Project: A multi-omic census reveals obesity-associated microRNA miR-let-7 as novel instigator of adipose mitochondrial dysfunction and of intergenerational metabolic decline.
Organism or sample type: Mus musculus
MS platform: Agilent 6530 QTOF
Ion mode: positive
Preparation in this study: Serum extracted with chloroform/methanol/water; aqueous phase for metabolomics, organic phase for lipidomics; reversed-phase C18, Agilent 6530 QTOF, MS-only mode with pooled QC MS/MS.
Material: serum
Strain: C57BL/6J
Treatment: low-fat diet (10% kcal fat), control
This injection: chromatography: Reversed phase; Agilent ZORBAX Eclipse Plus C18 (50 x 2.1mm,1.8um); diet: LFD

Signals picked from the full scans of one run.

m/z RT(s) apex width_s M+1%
239.127 283 6.3e3 2 -
226.144 283 3.1e4 2 14
266.137 283 1.6e4 2 16
474.290 283 4.7e3 2 46
312.142 284 1.5e4 2 18
290.161 284 5.0e3 2 -
307.096 288 4.7e5 2 14
613.182 288 1.8e5 2 27
329.077 288 1.5e5 3 13
635.163 288 1.0e5 2 27
657.145 288 3.8e4 2 26
651.132 288 1.4e4 2 29
345.049 288 1.4e4 3 14
667.100 288 1.0e4 2 35
973.186 288 9.3e3 2 37
361.016 288 8.1e3 3 22
995.168 288 5.6e3 2 42
181.011 288 5.6e3 3 20
985.211 288 4.5e3 2 42
304.192 288 2.0e4 2 21
361.014 288 7.9e3 3 22
673.119 288 5.8e3 3 33
77.040 288 4.4e3 2 -
296.150 289 5.1e3 5 30
811.405 290 9.3e3 2 46
933.460 290 1.2e5 2 102
622.643 290 3.9e4 2 100
944.451 290 3.5e4 2 102
983.486 292 5.4e3 2 -
981.044 294 5.1e3 2 -
351.121 296 7.7e4 3 16
701.232 296 7.5e3 2 44
373.103 297 2.2e4 6 16
395.149 301 4.0e5 2 18
417.130 301 2.5e5 3 17
789.287 301 2.2e4 2 35
833.250 301 2.0e4 2 35
433.103 301 1.7e4 3 24
834.250 301 6.7e3 3 31
811.268 301 4.8e3 2 36
845.387 302 8.0e3 2 40
439.175 305 5.2e5 2 20
461.157 305 2.7e5 3 19
477.129 305 2.4e4 3 21
921.303 305 1.7e4 2 40
308.150 306 7.7e3 2 18
483.201 309 4.3e5 2 23
505.182 309 2.2e5 3 22
521.155 309 2.2e4 3 23
1009.353 309 9.1e3 2 49
121.051 311 3.5e4 17 8
163.132 311 4.8e3 2 -
527.227 312 4.1e5 2 24
549.208 312 1.9e5 2 23
544.253 312 4.6e4 2 24
565.181 312 2.1e4 2 24
571.253 315 2.2e5 3 26
593.235 315 1.3e5 3 26
588.279 315 1.0e5 2 27
609.208 315 1.5e4 3 29
616.219 315 7.2e3 1 27
631.188 315 4.3e3 3 -
632.305 317 8.0e4 2 29
615.277 317 7.7e4 2 29
637.260 317 6.9e4 3 30
659.241 317 1.7e4 1 -
653.233 317 7.9e3 3 36
207.159 317 1.1e5 2 10
224.186 317 3.9e4 2 11
229.141 317 3.8e4 2 11
151.096 317 6.0e3 2 -
676.331 319 5.8e4 2 32
681.287 319 4.3e4 2 31
659.303 319 3.3e4 2 32
697.260 319 4.8e3 2 30
720.356 320 3.0e4 2 37
725.312 320 2.1e4 2 36
703.328 320 1.6e4 2 36
764.383 322 1.0e4 2 39
769.338 322 8.0e3 2 31
747.353 322 4.8e3 2 -
183.101 322 4.6e3 2 15
244.154 326 1.3e5 2 13
241.179 326 4.6e3 2 -
227.128 327 1.1e5 2 13
249.110 327 8.7e4 3 13
265.084 327 1.1e4 3 15
165.090 327 7.9e3 2 18
121.054 327 2.6e4 3 -
191.070 329 3.8e4 2 13
209.082 329 1.9e4 2 -
288.181 330 2.5e5 2 16
271.155 330 2.3e5 2 15
293.136 330 1.8e5 2 15
309.110 330 1.5e4 2 18
258.134 331 4.8e3 2 14
202.144 331 4.6e3 2 -
332.208 332 4.7e5 2 17
337.163 332 2.3e5 2 17
315.181 332 1.2e5 2 18
353.136 332 2.1e4 2 19
376.234 334 4.6e5 2 20
381.189 334 1.6e5 2 21
359.207 334 5.5e4 2 18
397.162 334 2.0e4 2 20
302.159 334 6.4e3 2 15
307.116 334 5.8e3 2 -
425.215 335 8.4e4 2 21
403.233 335 2.6e4 2 -
441.189 335 1.7e4 2 24
420.260 335 3.8e5 2 22
346.186 335 5.1e3 2 22
464.286 336 2.3e5 2 23
469.241 336 4.1e4 2 24
485.215 336 1.3e4 2 24
447.258 336 1.2e4 2 26
351.142 336 5.1e3 2 18
513.266 336 1.9e4 2 27
529.240 336 6.4e3 2 29
508.311 337 1.1e5 2 26
491.285 337 4.2e3 2 -
557.293 337 7.5e3 2 27
390.212 337 5.5e3 2 19
552.337 337 4.3e4 2 31
596.361 338 1.6e4 2 30
434.237 338 4.4e3 2 -
226.179 338 6.7e3 2 -
640.388 338 4.5e3 2 38
244.191 339 1.2e4 2 -
266.173 339 8.9e3 2 -
406.203 342 4.9e3 2 32
274.274 343 2.2e4 2 19
175.075 344 7.6e3 2 10
512.334 344 7.9e3 3 35
193.085 344 5.7e3 2 -
534.316 344 4.4e3 3 39
365.278 353 1.2e4 2 18
343.295 353 9.0e3 2 26
228.269 354 5.8e4 2 16
256.300 355 2.9e4 2 19
616.177 355 1.3e4 3 42
404.227 361 5.4e3 2 30
360.203 361 7.5e3 2 19
250.178 362 1.0e4 4 17
316.176 362 9.4e3 2 -
603.196 362 8.9e3 3 31
228.196 363 1.1e4 4 19
277.105 363 4.2e3 3 -
647.221 364 8.0e3 3 -
227.126 366 2.9e4 2 12
205.144 367 1.5e4 2 11
87.044 367 7.0e3 2 -
222.170 367 4.2e3 2 -
155.107 367 1.1e4 2 10
373.273 368 4.4e3 2 -
340.358 371 5.1e3 2 31
304.301 372 5.8e3 2 -
256.301 372 6.8e4 2 19
158.154 374 2.9e4 2 10
244.134 376 1.1e4 2 20
340.357 376 6.6e3 2 24
371.327 379 4.7e3 2 26
298.347 380 5.7e3 2 27
271.188 381 9.6e3 2 20
249.206 381 6.8e3 2 17
922.010 382 1.1e4 111 -
423.235 383 5.4e3 4 23
380.257 383 5.2e3 3 26
261.149 384 6.3e3 2 18
177.055 385 3.3e4 2 13
223.097 385 2.5e4 2 13
149.023 385 1.3e4 2 8
457.158 386 4.3e3 3 25
284.332 387 7.4e3 2 20
409.179 388 5.5e3 2 -
235.133 388 5.9e3 2 -
495.127 390 6.9e3 2 23
326.379 392 1.8e5 2 23
501.165 393 5.4e3 4 28
485.192 393 8.5e3 3 24
480.236 393 5.3e3 3 -
485.190 401 1.2e4 3 27
501.164 401 5.8e3 4 33
480.234 402 7.3e3 4 32
337.235 403 1.2e4 2 24
332.280 403 5.1e3 3 19
307.189 405 1.1e4 5 22
302.234 406 4.5e3 5 23
542.322 407 5.2e3 3 32
104.107 407 1.8e4 4 8
520.341 407 1.6e4 3 30
200.202 414 4.7e3 2 -
121.051 415 4.2e4 158 -
101.075 417 5.3e3 87 -
267.173 420 4.2e5 2 13
289.155 420 1.2e5 2 13
98.985 420 9.4e4 2 -
211.110 420 8.8e4 2 9
533.337 420 7.9e4 2 25
155.047 420 3.8e4 2 5
